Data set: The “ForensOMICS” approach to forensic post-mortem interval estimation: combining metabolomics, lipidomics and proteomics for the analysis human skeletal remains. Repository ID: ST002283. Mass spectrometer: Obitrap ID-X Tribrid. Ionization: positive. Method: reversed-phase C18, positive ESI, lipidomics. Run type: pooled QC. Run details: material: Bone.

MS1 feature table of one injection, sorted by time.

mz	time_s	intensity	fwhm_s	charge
794.0401	197	5.4e5	4	-
557.4460	197	5.4e5	6	-
441.3356	197	5.3e5	4	-
807.5609	197	5.2e5	6	1
684.5649	197	5.2e5	3	-
1013.6950	197	5.1e5	3	-
658.4760	197	5.1e5	10	-
999.7116	197	5.0e5	6	-
989.6844	197	5.0e5	4	-
819.5140	197	5.0e5	4	2
457.3519	197	4.9e5	2	-
877.6030	197	4.9e5	4	-
619.4914	197	4.9e5	11	-
657.4711	197	4.9e5	3	-
513.4200	197	4.8e5	11	-
665.4625	197	1.5e6	5	1
843.5884	197	1.4e6	3	1
612.5064	197	1.4e6	3	1
563.4298	197	1.1e6	6	1
1052.7678	197	9.4e5	3	1
633.4704	197	9.2e5	5	1
774.5048	197	7.8e5	3	-
1011.5955	197	7.2e5	3	1
683.9740	197	6.8e5	3	2
759.5025	197	6.2e5	6	-
752.9930	197	6.0e5	4	-
833.5761	197	5.9e5	3	-
796.5168	197	5.9e5	3	-
750.0132	197	5.2e5	3	2
626.5004	198	5.3e5	12	1
651.5076	198	4.9e5	5	-
715.4386	199	9.0e5	4	-
688.5002	200	9.5e5	6	-
1041.7281	201	2.3e6	2	1
528.4072	201	1.4e6	7	-
531.3884	201	1.3e6	5	-
473.3468	201	9.8e5	4	-
584.4900	201	9.4e5	11	1
1013.6897	201	5.1e5	7	-
463.3799	201	4.8e5	11	-
